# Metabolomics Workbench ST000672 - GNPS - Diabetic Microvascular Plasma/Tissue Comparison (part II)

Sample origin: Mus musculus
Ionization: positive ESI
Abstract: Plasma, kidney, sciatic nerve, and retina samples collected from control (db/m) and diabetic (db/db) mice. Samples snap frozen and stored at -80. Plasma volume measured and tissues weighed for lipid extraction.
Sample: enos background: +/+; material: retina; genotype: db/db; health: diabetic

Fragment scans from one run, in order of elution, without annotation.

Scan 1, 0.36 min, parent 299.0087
135.0028 <100> 217.0054 <7> 217.0816 <16> 299.0103 <65>

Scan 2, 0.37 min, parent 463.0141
135.0029 <56> 186.9948 <5> 217.0067 <6> 217.0812 <11> 299.0081 <100> 299.0853 <5> 299.1298 <6> 381.0853 <12> 463.0141 <50>

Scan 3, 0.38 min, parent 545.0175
135.0034 <42> 186.9977 <7> 217.0058 <7> 217.0812 <7> 268.9988 <13> 299.0102 <88> 381.0079 <5> 381.0852 <10> 433.0086 <4> 463.0165 <42>
545.0176 <100>

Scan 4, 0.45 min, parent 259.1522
85.0672 <2> 88.1109 <5> 98.9714 <5> 124.1259 <3> 138.9634 <2> 158.0127 <12> 180.9799 <13> 182.0412 <2> 199.1409 <3> 224.1789 <9>
240.9819 <2> 241.1945 <4> 242.1415 <15> 259.1495 <100>

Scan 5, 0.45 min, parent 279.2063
98.9761 <100> 123.1171 <5> 149.0242 <37> 158.9960 <53> 159.0329 <56> 201.0447 <27> 205.0807 <4> 206.1178 <13> 219.0160 <9> 219.0535 <21>
219.0892 <14> 279.2072 <40>

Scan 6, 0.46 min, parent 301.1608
88.1138 <11> 180.9780 <100> 189.0005 <7> 214.1552 <8> 240.9887 <8> 241.0335 <18> 255.1528 <8> 266.1805 <6> 284.1839 <16> 301.1621 <80>

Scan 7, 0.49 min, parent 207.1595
58.0702 <97> 73.0673 <29> 77.0415 <15> 91.0547 <16> 105.0731 <12> 118.0629 <24> 119.0842 <6> 123.1138 <12> 132.0852 <13> 134.0939 <100>
140.1402 <60> 165.1271 <29> 190.1602 <8>

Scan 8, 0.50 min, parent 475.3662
88.1134 <12> 100.1131 <7> 376.2599 <89> 475.3637 <100>

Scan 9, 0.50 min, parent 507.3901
86.0981 <6> 132.1383 <100> 376.2624 <12> 387.1649 <6> 425.1440 <8> 490.1689 <6> 490.3246 <11> 507.3897 <66>

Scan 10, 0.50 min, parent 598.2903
212.1168 <100> 212.1680 <5> 508.1151 <5> 535.1552 <7> 538.1534 <7> 545.3347 <7> 598.2821 <10>

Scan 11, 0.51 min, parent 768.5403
376.2584 <100> 393.2852 <78> 751.5098 <19> 768.5358 <22>

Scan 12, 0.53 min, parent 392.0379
149.0210 <100> 150.0260 <67> 167.0341 <38> 249.1613 <13> 271.9381 <17> 272.1243 <41> 279.1569 <10> 280.1748 <10> 332.2222 <11> 357.1937 <12>
357.2090 <16> 374.2466 <36> 375.2594 <86> 376.2561 <95>
